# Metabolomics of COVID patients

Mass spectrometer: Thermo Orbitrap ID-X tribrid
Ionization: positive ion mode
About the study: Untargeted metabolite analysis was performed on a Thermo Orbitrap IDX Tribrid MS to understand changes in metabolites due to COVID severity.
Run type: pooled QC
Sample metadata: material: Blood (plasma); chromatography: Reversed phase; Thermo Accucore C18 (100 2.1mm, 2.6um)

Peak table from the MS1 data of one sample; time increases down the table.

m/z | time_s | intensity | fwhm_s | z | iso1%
235.1035 | 436 | 2.6e5 | 28 | - | -
312.1167 | 436 | 2.2e5 | 5 | - | -
498.2333 | 437 | 7.5e5 | 7 | 1 | 31
330.2276 | 437 | 2.1e5 | 3 | - | -
304.2120 | 438 | 1.3e6 | 6 | 1 | 17
133.0347 | 438 | 4.1e5 | 64 | - | -
179.0703 | 438 | 3.3e5 | 5 | - | -
105.0336 | 439 | 3.0e5 | 5 | - | -
281.1053 | 439 | 2.8e5 | 5 | - | -
219.0628 | 439 | 2.3e5 | 5 | - | -
271.0789 | 439 | 1.9e5 | 7 | - | -
459.2798 | 439 | 7.2e5 | 5 | 1 | 21
490.1529 | 439 | 4.3e5 | 5 | - | -
281.0333 | 439 | 1.9e5 | 6 | - | -
481.2617 | 440 | 1.5e6 | 5 | 1 | 18
476.3064 | 440 | 1.0e6 | 5 | 1 | 26
249.1170 | 440 | 3.6e5 | 5 | 2 | 22
134.9587 | 441 | 1.0e6 | 59 | - | -
87.0807 | 441 | 2.5e5 | 229 | - | -
102.0551 | 442 | 1.3e6 | 2 | - | -
235.0855 | 442 | 7.1e5 | 23 | - | -
283.0078 | 442 | 6.5e5 | 6 | - | -
120.9794 | 442 | 2.9e5 | 7 | - | -
285.0058 | 442 | 6.4e5 | 5 | 1 | 16
265.9811 | 442 | 2.2e5 | 5 | - | -
70.9807 | 443 | 5.5e5 | 6 | - | -
267.9792 | 443 | 1.8e5 | 5 | - | -
495.2409 | 443 | 6.5e5 | 5 | 1 | 20
490.2855 | 443 | 5.2e5 | 5 | 1 | 23
143.1067 | 443 | 3.5e5 | 5 | - | -
256.1066 | 443 | 1.9e5 | 5 | - | -
347.0126 | 444 | 8.1e5 | 303 | - | -
179.0637 | 444 | 4.7e5 | 6 | - | -
473.2591 | 444 | 2.4e5 | 5 | 1 | 25
70.9807 | 444 | 5.8e5 | 11 | - | -
257.1496 | 445 | 1.2e6 | 6 | - | -
101.0085 | 445 | 9.5e5 | 10 | - | -
294.0956 | 446 | 2.9e5 | 2 | - | -
274.2014 | 446 | 2.6e5 | 12 | - | -
312.1167 | 446 | 1.7e5 | 5 | - | -
